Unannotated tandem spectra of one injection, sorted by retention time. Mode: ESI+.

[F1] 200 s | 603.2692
117.0739/502; 165.0591/493; 167.0694/488; 181.0495/845; 185.0439/507;
197.0864/635; 291.1206/589; 331.1151/479; 440.1447/653; 441.1494/1000

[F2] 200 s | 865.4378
177.0901/36; 285.1306/352; 286.1320/43; 291.1274/58; 440.1387/67;
441.1530/93; 603.2045/1000; 604.2086/332; 605.2086/94

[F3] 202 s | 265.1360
102.0464/364; 115.0545/1000; 117.0708/391; 128.0624/490; 130.0403/331;
145.0652/465; 147.0440/329; 156.0586/315; 173.0606/449; 190.0626/585

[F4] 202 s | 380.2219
121.0635/69; 148.0491/35; 149.0587/318; 150.0654/449; 151.0668/73;
162.0727/40; 248.1397/1000; 249.1430/160; 265.1068/39; 305.1760/48

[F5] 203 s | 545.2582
167.0720/356; 181.0503/267; 192.0453/273; 241.0740/264; 265.1405/267;
267.1509/301; 305.1350/407; 307.1515/1000; 309.0989/310; 365.1360/404

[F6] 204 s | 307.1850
62.9845/723; 137.0951/1000; 146.1071/709; 164.0786/792; 225.0444/695;
242.1556/792; 284.7983/778; 289.1425/723; 305.1353/931; 305.1954/723

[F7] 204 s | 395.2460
105.0711/281; 123.0433/493; 155.0914/313; 167.0737/1000; 185.1120/336;
189.0952/267; 235.1316/286; 240.0652/286; 317.1990/286; 393.1837/378

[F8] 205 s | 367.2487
95.0866/358; 149.0907/619; 165.0877/449; 207.0994/485; 209.0197/388;
211.0922/570; 309.1734/418; 349.1924/697; 365.1577/794; 365.1898/1000

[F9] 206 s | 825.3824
167.0338/571; 167.0666/408; 181.0468/395; 185.1002/528; 205.0486/1000;
206.0518/416; 285.1137/451; 415.1340/416; 429.1497/455; 455.2326/429

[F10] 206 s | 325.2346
91.0581/526; 95.0498/509; 183.0867/552; 191.1213/500; 202.0793/672;
207.1265/526; 220.0917/509; 221.0554/517; 235.0784/500; 323.1793/1000

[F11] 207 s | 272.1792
119.0465/212; 153.0702/177; 155.0788/175; 165.0665/333; 169.0629/260;
172.0604/742; 173.0692/1000; 174.0749/604; 185.0617/188; 227.0543/186

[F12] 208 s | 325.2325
117.0677/744; 123.0438/1000; 131.0490/782; 131.0695/769; 159.1133/910;
159.9555/782; 167.0719/756; 181.0520/936; 181.0690/808; 323.1750/910

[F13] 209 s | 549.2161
127.0440/392; 181.0505/693; 181.0823/401; 208.0663/448; 267.1576/566;
283.1499/755; 305.1279/382; 307.1550/1000; 312.1721/425; 323.0851/387

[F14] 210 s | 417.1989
123.0441/152; 129.0654/83; 151.0428/99; 153.0543/119; 167.0692/1000;
173.0598/141; 181.0484/224; 190.0663/85; 259.0704/76; 271.1528/77

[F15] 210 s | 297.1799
103.0561/348; 105.0688/285; 106.0731/190; 107.0489/1000; 115.0540/279;
116.0613/169; 133.0639/679; 147.0966/131; 195.1004/133; 245.1570/135

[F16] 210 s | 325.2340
122.0371/552; 131.0877/428; 135.0838/370; 144.0592/409; 192.9799/552;
234.0734/377; 255.0237/474; 284.1039/403; 295.0469/428; 323.1847/1000

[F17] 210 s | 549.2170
137.0713/726; 165.0691/716; 175.1717/695; 206.0750/916; 207.0837/852;
307.1725/979; 309.1918/726; 337.2227/758; 338.2501/863; 365.1655/1000

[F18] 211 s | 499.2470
151.0511/669; 153.0676/595; 158.1512/537; 178.0709/736; 181.0654/678;
255.1408/529; 261.1876/537; 319.1862/827; 497.2144/1000; 497.3344/578

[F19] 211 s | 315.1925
105.0788/185; 107.0583/1000; 108.0610/119; 115.0652/51; 131.0631/85;
133.0758/166; 149.0735/56; 167.1040/52; 191.1023/64; 237.1156/86

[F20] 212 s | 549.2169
123.0539/381; 137.0760/414; 206.0719/368; 293.1595/381; 293.2037/477;
349.2265/372; 365.1703/1000; 365.2289/645; 367.2395/473; 547.3196/464

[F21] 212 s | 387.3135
178.1349/179; 179.1397/40; 205.1498/1000; 206.1505/152

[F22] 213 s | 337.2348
128.9766/866; 133.0303/806; 137.1140/821; 150.1400/806; 151.1627/866;
155.0430/806; 167.0869/866; 173.1143/866; 174.1362/1000; 280.1812/791

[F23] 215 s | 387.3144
178.1205/192; 179.1257/34; 205.1308/1000; 206.1329/129

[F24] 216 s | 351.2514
78.9684/413; 123.0460/352; 161.0918/397; 173.0946/536; 235.0889/391;
251.1262/570; 333.2037/1000; 334.2027/514; 349.1667/352; 349.1967/436

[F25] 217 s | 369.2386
105.0678/309; 115.0566/368; 167.0702/583; 191.0865/350; 205.0664/300;
247.0730/403; 249.0877/290; 251.1262/648; 281.1157/292; 367.2100/1000

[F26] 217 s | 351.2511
133.0257/395; 143.0862/382; 145.0988/553; 146.1193/382; 158.0750/355;
173.0925/553; 235.0922/1000; 333.2003/599; 349.1575/388; 349.1982/632

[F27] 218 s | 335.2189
119.0882/895; 121.0598/686; 152.0629/1000; 153.0847/709; 169.0988/837;
180.9568/686; 180.9996/686; 194.0688/733; 195.0923/709; 277.1522/675

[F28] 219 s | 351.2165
146.0591/109; 157.0415/115; 175.0748/87; 235.0949/488; 236.0968/90;
249.1116/103; 333.2016/144; 349.1564/161; 349.1996/249; 351.2133/1000

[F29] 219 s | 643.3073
107.0448/210; 167.0701/1000; 173.0602/286; 181.0488/685; 235.0959/222;
335.1809/248; 353.1026/206; 385.1350/216; 417.1579/442; 418.1622/246

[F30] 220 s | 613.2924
119.0847/114; 125.0603/144; 137.0585/241; 152.0490/113; 167.0698/1000;
168.0763/125; 173.0581/190; 181.0504/302; 387.1437/182; 611.3323/227

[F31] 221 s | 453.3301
123.0416/179; 137.0619/188; 157.1012/184; 181.0529/355; 183.0947/191;
233.1221/225; 249.1492/225; 435.2242/220; 435.2675/210; 451.2632/1000

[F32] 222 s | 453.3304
140.0491/230; 153.0596/166; 191.1075/189; 335.1926/173; 395.2046/166;
433.2495/237; 435.2670/230; 436.2732/178; 451.2295/702; 451.2684/1000

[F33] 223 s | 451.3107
105.0741/444; 126.0665/431; 181.0824/556; 201.1215/477; 249.1483/795;
309.1389/451; 341.9669/437; 433.2588/543; 435.2673/848; 449.2423/1000

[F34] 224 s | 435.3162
115.0540/407; 147.0395/418; 149.0932/559; 167.0724/622; 181.0468/938;
247.1133/435; 263.1113/475; 417.2415/475; 419.2501/1000; 433.2566/373

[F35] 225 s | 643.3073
115.0551/242; 121.0646/249; 167.0707/1000; 168.0729/287; 173.0572/289;
181.0474/491; 184.0733/254; 191.0759/257; 359.1862/264; 385.1314/332

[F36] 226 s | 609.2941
119.0860/223; 145.0661/278; 167.0704/1000; 173.0581/342; 173.0990/205;
181.0500/420; 337.2047/213; 385.1250/203; 397.1237/307; 412.1497/568

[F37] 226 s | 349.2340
90.9558/424; 107.0477/651; 119.0911/424; 143.0016/409; 153.0626/417;
167.0739/591; 177.0512/485; 187.0963/424; 237.1320/417; 333.2009/1000

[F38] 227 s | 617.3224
167.0688/1000; 168.0725/993; 172.0867/619; 177.0907/845; 205.0812/626;
277.1716/612; 329.1991/633; 335.1013/774; 351.2161/633; 441.1602/697

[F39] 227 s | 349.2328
107.0481/1000; 109.0656/419; 110.0396/434; 129.0601/480; 132.0519/411;
136.0770/450; 208.1025/434; 219.1086/442; 319.1602/527; 334.2079/628

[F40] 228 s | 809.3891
167.0694/1000; 173.0589/322; 181.0507/438; 205.0871/179; 235.0985/188;
387.1432/155; 391.2082/161; 417.1502/183; 613.2239/550; 614.2218/155

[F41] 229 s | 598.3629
107.0831/151; 167.0687/356; 184.0732/1000; 185.0755/131; 207.0635/171;
249.0960/154; 339.1166/147; 481.2853/143; 595.3416/224; 598.3597/158

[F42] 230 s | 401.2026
156.0574/1000; 167.0692/691; 205.0843/546; 208.0497/424; 217.0860/750;
235.0717/427; 247.0767/471; 269.0768/582; 276.0781/422; 315.0838/550

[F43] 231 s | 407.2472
131.0649/173; 207.0921/200; 233.1137/221; 251.1248/1000; 252.1272/157;
265.1311/166; 349.0746/173; 405.1920/279; 405.2230/263; 407.2414/389

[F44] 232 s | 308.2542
94.0632/220; 122.0592/1000; 123.0671/399; 136.0754/572; 137.0805/299;
179.1290/367; 189.1293/154; 192.1375/589; 206.1527/243; 290.2112/595

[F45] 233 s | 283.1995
107.0497/1000; 108.0531/263; 119.0859/90; 121.0635/137; 131.0901/120;
132.0791/94; 135.0793/92; 145.0922/97; 147.0812/99; 171.1166/94

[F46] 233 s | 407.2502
112.1020/397; 133.1006/420; 159.1066/504; 167.0930/863; 249.1148/611;
251.1261/1000; 293.1301/618; 347.2238/634; 363.2188/481; 405.2131/794

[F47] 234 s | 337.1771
123.0527/148; 141.0692/130; 143.0824/128; 147.1160/128; 154.0506/139;
167.0724/202; 191.0911/130; 223.0977/141; 249.1493/137; 335.1815/1000

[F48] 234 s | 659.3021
109.0623/93; 167.0734/93; 175.0739/112; 181.0491/1000; 191.0683/115;
233.0792/94; 335.1830/183; 349.2005/90; 351.2133/309; 387.1419/92

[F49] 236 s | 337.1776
116.0652/132; 119.0470/132; 137.0719/120; 145.0995/122; 177.0486/122;
198.8151/122; 202.0809/132; 335.1427/280; 335.1832/1000; 335.2393/127

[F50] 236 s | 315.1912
105.0701/150; 107.0493/1000; 108.0532/130; 131.0468/74; 133.0625/210;
165.0652/98; 167.0770/84; 183.0800/78; 211.0754/176; 212.0887/88

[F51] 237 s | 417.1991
103.0528/281; 117.0686/384; 151.0361/299; 153.0537/311; 163.0761/591;
167.0705/1000; 173.0599/363; 181.0502/893; 191.0709/415; 217.0851/281

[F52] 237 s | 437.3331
149.1018/285; 167.0673/237; 195.0979/502; 200.0873/237; 235.0929/230;
377.2342/327; 419.2779/392; 421.2238/292; 434.2403/227; 435.2383/1000

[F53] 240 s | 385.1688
178.0765/575; 195.0755/772; 207.0792/607; 223.0733/751; 237.0869/610;
252.0790/1000; 262.0614/554; 265.0885/667; 295.0956/684; 323.0955/726

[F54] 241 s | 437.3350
149.0632/135; 173.0941/156; 279.1582/191; 281.6996/121; 335.1732/171;
377.2281/122; 419.2739/284; 420.2831/145; 435.2361/1000; 435.2702/852

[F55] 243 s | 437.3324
167.0730/176; 235.1038/137; 239.1406/172; 251.1738/135; 307.1931/137;
321.1907/178; 377.2485/287; 419.2948/226; 435.2623/787; 435.2877/1000

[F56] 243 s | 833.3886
137.0666/486; 145.1047/323; 167.0790/332; 173.0641/356; 175.0454/1000;
205.0581/508; 207.0739/387; 428.2776/353; 439.1574/414; 831.3230/480

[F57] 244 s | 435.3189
127.0529/390; 235.1241/372; 239.1565/376; 251.1582/363; 251.1909/433;
417.3107/636; 418.3241/463; 419.3226/493; 433.2816/1000; 433.3172/433

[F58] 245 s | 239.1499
57.9123/117; 95.8927/119; 105.0553/1000; 106.0840/112; 107.0695/130;
163.1104/211; 163.1345/112; 185.0526/135; 191.1429/112; 232.1403/128

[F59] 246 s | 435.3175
135.1066/727; 171.1350/707; 321.2299/646; 335.2499/952; 417.3140/735;
417.3433/884; 419.3557/571; 433.3137/803; 433.3287/1000; 433.3378/850

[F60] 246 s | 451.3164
107.0695/195; 152.1119/191; 251.1764/236; 333.2279/252; 335.2492/1000;
336.2507/548; 349.2617/214; 393.3021/324; 434.3470/296; 449.3412/719

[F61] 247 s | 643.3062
103.0660/169; 163.0949/242; 167.0870/1000; 168.0940/281; 173.0784/292;
181.0695/896; 191.0913/899; 192.0944/177; 208.0943/253; 267.1357/172

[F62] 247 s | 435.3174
163.0585/62; 185.0840/62; 279.1782/52; 307.2149/53; 335.2239/93;
377.2661/92; 418.3162/55; 433.2662/63; 433.3078/106; 435.3148/1000

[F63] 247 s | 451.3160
181.0678/141; 251.1528/175; 309.1983/217; 335.2159/572; 336.2203/138;
377.2318/187; 393.2709/183; 433.2967/243; 449.3005/358; 451.3133/1000

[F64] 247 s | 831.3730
151.1167/291; 175.0545/1000; 177.1054/404; 181.0746/375; 205.0678/676;
207.0864/265; 417.1970/268; 429.2159/277; 453.2007/314; 831.3713/730

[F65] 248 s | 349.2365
105.0690/1000; 107.0843/778; 108.0816/496; 158.0825/496; 176.9666/547;
211.1442/487; 215.1272/461; 251.1225/889; 269.1532/538; 347.1813/632

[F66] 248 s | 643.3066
163.0736/156; 167.0702/643; 173.0581/198; 181.0500/1000; 191.0729/373;
192.0760/187; 233.0815/299; 235.1033/204; 337.1106/164; 641.2696/211

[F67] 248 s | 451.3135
249.1452/173; 251.1242/384; 309.1702/341; 310.1743/177; 335.1827/1000;
377.1916/382; 393.2301/227; 394.2356/205; 433.2521/267; 449.2530/610

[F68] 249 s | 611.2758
121.0297/326; 137.0605/515; 153.0547/552; 167.0717/666; 181.0490/978;
252.0768/343; 323.0903/1000; 325.1028/510; 355.1184/791; 609.3278/401

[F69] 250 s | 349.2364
94.0656/633; 99.0737/555; 108.0815/567; 144.0832/589; 184.1189/611;
215.0279/567; 223.2314/600; 251.1310/1000; 324.7159/700; 347.1807/766

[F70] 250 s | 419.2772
107.0868/567; 135.0816/495; 157.0865/633; 163.0754/502; 167.0692/644;
171.0996/644; 213.1116/873; 227.1291/793; 231.1219/567; 245.1362/1000

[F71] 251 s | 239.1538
105.0340/1000; 106.0356/125; 163.0751/280; 164.0819/75

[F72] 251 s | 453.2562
149.0616/135; 177.0882/163; 209.0759/280; 251.1269/178; 261.1038/148;
309.1709/200; 335.1744/198; 433.2520/329; 450.2213/262; 451.2632/1000

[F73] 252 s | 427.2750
105.0680/970; 117.0722/858; 119.0904/808; 141.0835/647; 167.0834/636;
177.0558/676; 193.1198/889; 211.0978/899; 217.1402/919; 256.1027/1000

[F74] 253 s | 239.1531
67.0243/41; 91.8683/40; 105.0331/1000; 123.0452/55; 131.0468/43;
143.0800/62; 153.0723/44; 159.1819/48; 163.0759/359; 164.0761/102

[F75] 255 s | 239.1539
89.9062/33; 91.0588/53; 105.0335/1000; 106.0360/170; 123.0462/72;
163.0741/221

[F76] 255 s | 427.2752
123.0770/677; 168.0737/469; 169.0212/631; 211.0956/508; 267.1164/477;
270.7440/508; 284.1108/446; 326.1902/446; 365.1992/439; 425.2470/1000

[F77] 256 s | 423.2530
145.1018/733; 150.0636/364; 172.9946/337; 221.0885/492; 261.1076/551;
324.1857/337; 335.1906/444; 351.1932/1000; 420.2317/492; 421.2552/647

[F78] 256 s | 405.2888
107.0834/570; 127.1181/430; 171.0998/1000; 173.0914/514; 185.1202/653;
217.1431/576; 227.1239/722; 291.1548/653; 345.1404/465; 387.2397/792

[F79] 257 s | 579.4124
279.1577/447; 291.1966/314; 335.1769/318; 379.2385/467; 463.2615/334;
464.2709/384; 465.2819/407; 522.3073/318; 563.3577/490; 577.3382/1000

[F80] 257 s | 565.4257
137.0595/262; 167.0755/115; 308.1485/144; 393.2289/127; 407.2290/127;
447.2816/137; 465.2864/140; 547.3619/195; 562.3368/121; 563.3524/1000

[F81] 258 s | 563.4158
149.0629/337; 161.0581/321; 249.1394/371; 289.0846/329; 293.1747/387;
335.0891/546; 359.1831/333; 363.2103/550; 447.2674/379; 561.3371/1000

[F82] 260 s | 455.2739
96.0898/135; 107.0850/172; 131.0831/156; 171.1010/183; 211.0950/1000;
245.1395/520; 246.1411/125; 267.1198/949; 268.1229/195; 399.1988/144

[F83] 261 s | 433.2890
107.0849/254; 125.0966/321; 135.0804/150; 171.1012/736; 189.1143/177;
227.1283/1000; 228.1300/165; 245.1376/707; 246.1387/138; 415.2304/161

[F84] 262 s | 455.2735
159.1142/300; 161.0654/296; 211.0952/694; 245.1374/283; 255.1424/238;
267.1178/1000; 311.1783/404; 337.1595/293; 339.1816/238; 452.2865/264

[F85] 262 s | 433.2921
97.1024/117; 125.0955/275; 135.0788/111; 171.1025/506; 172.1042/120;
189.1141/157; 227.1269/1000; 228.1281/166; 245.1378/508; 397.2212/117

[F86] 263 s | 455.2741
135.0829/571; 172.1066/435; 197.1365/510; 211.0936/628; 239.1254/963;
261.0930/441; 267.1168/1000; 285.1393/472; 440.0942/435; 453.2662/522

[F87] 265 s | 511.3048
123.0870/410; 133.1118/420; 163.1207/540; 175.1538/440; 193.1313/435;
261.1271/460; 267.1342/1000; 271.1663/405; 323.1654/445; 509.2643/405

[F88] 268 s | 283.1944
58.0325/99; 92.9062/97; 105.0728/105; 107.0495/1000; 117.0290/105;
129.0693/103; 133.0684/128; 153.0895/116; 156.1730/110; 206.0862/108

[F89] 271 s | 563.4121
193.0835/180; 251.1277/353; 261.1452/253; 363.2154/361; 371.1491/173;
449.2854/347; 505.3102/188; 545.3477/186; 561.3340/1000; 561.4053/204

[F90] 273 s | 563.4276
251.1202/267; 291.1521/224; 293.1370/229; 321.2020/212; 447.2719/231;
449.2867/275; 507.3180/239; 545.3444/301; 561.2546/224; 561.3374/1000

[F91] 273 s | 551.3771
165.0919/211; 191.1075/108; 307.1615/110; 335.1821/230; 419.2216/122;
433.2202/130; 548.3641/105; 549.2993/281; 549.3770/1000; 551.3771/172

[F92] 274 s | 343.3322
105.0330/36; 109.1005/37; 183.1745/136; 240.2325/1000; 241.2348/110

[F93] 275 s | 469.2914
157.1261/720; 185.1075/550; 191.1487/630; 198.1564/600; 212.0231/550;
214.1042/960; 273.1638/580; 277.0591/640; 467.2320/740; 467.2574/1000

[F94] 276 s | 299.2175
101.0597/117; 103.0516/186; 111.0496/145; 119.0837/126; 125.0949/140;
179.1023/140; 213.0611/120; 238.1956/149; 240.2322/1000; 241.2378/124

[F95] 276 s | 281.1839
107.0489/438; 115.0575/368; 129.0684/371; 131.0484/294; 165.0698/382;
166.0780/288; 178.0789/335; 183.0791/529; 199.0750/659; 211.0742/1000

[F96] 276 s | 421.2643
109.0864/156; 136.0331/178; 143.0824/210; 211.0953/265; 232.0072/156;
233.1164/205; 278.0598/169; 323.1731/178; 417.5096/150; 419.2398/1000

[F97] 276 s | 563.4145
177.0519/225; 251.1243/165; 267.1584/243; 278.0975/157; 279.1556/187;
445.2689/213; 447.2741/331; 506.3194/222; 560.3232/276; 561.3404/1000

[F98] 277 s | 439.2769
105.0712/435; 146.8581/264; 184.0757/264; 195.1006/412; 209.1348/394;
252.1326/269; 352.1281/273; 436.2759/1000; 437.2204/324; 437.2537/431

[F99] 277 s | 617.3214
125.0975/1000; 161.0960/819; 227.1294/968; 331.1472/766; 335.1944/766;
349.1982/968; 393.2318/798; 414.2313/766; 503.2915/798; 615.3409/968

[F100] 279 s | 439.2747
109.0630/816; 110.0963/684; 171.0778/697; 189.0901/750; 238.1028/710;
239.0736/723; 268.1267/1000; 353.1742/816; 436.2836/894; 437.2715/802

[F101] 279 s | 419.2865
52.0523/539; 97.0985/779; 171.1054/818; 193.0399/577; 227.7976/567;
245.1553/760; 361.2298/558; 401.2233/596; 417.2299/625; 417.2532/1000

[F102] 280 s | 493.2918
131.0839/272; 163.1090/219; 167.0677/190; 249.1116/1000; 250.1139/327;
267.1145/274; 305.1381/356; 306.1401/228; 491.2617/564; 491.2936/598

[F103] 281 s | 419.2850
117.0706/325; 119.0861/296; 135.0807/369; 157.1040/398; 246.1236/340;
295.0850/296; 303.1515/539; 361.1977/330; 361.2361/549; 417.2560/1000

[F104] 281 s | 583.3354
185.0806/555; 206.1347/438; 267.1497/614; 347.1761/549; 354.1945/438;
437.2149/438; 580.3519/1000; 581.3082/542; 581.3569/980; 583.3369/601

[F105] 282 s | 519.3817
121.0601/423; 187.1151/507; 217.1265/391; 295.1276/391; 347.1798/405;
403.2043/488; 501.3089/893; 503.3418/405; 517.2715/600; 517.3112/1000

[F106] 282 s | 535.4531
117.0339/318; 145.0293/324; 167.0749/346; 177.0543/582; 184.0742/716;
191.1034/402; 335.1840/321; 419.2344/380; 533.3084/1000; 533.3849/336

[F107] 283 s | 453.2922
105.0685/517; 151.0737/434; 167.0723/593; 209.1217/586; 211.0938/676;
279.1351/427; 311.1827/517; 370.2247/434; 383.2029/1000; 451.2657/773

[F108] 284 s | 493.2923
91.0517/614; 131.0869/701; 211.0600/803; 249.1102/701; 281.1836/638;
305.1300/583; 307.1488/654; 435.2676/654; 491.2495/772; 491.3007/1000

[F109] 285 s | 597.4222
177.0880/379; 233.0826/432; 267.1175/369; 353.2281/1000; 407.2510/427;
409.2561/869; 421.2276/427; 594.3466/398; 595.2834/437; 595.3453/855

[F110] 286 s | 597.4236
203.1480/251; 211.0969/272; 275.2025/278; 339.1424/323; 353.2330/306;
376.2195/254; 410.2525/254; 594.3563/258; 595.2964/409; 595.3445/1000

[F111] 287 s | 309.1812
107.0493/352; 115.0539/628; 119.0485/448; 147.0438/1000; 162.0659/567;
165.0683/406; 178.0775/902; 205.0634/365; 207.0790/527; 235.0724/848

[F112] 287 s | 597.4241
216.0937/269; 217.1912/235; 241.1228/293; 317.2064/248; 323.1878/255;
345.1555/255; 353.2209/391; 561.3347/279; 579.3442/473; 595.3429/1000

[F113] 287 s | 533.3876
161.0988/406; 265.1394/443; 333.2125/373; 335.1823/381; 347.2052/422;
355.2078/389; 417.2284/406; 515.2955/459; 531.2975/377; 531.3578/1000

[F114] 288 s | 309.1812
107.0477/446; 115.0553/519; 117.0694/397; 119.0485/551; 128.0613/385;
131.0491/481; 141.0718/418; 147.0459/1000; 178.0786/818; 235.0751/748

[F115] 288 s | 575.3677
125.0952/444; 135.0798/350; 157.0839/372; 171.1024/628; 213.1097/994;
227.1274/1000; 335.2230/499; 387.2006/499; 401.2256/456; 573.3312/356

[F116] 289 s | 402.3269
102.0574/197; 107.0524/140; 156.0439/129; 174.0771/1000; 188.1258/175;
230.1399/812; 231.1399/314; 236.1286/124; 286.2000/577; 342.2658/151

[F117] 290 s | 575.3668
107.0851/400; 153.0915/560; 171.1017/597; 193.1207/588; 227.1263/1000;
419.2429/420; 437.2502/443; 461.2489/449; 463.2619/452; 573.3362/560

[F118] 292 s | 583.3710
93.0672/396; 153.0894/405; 171.0977/430; 211.0982/405; 227.1329/430;
395.2029/1000; 399.2506/400; 409.2195/969; 423.2045/496; 581.3319/635

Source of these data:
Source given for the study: LapTop
Instrument: maXis
Study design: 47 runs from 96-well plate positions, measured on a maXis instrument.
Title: LapTop v2
Accession: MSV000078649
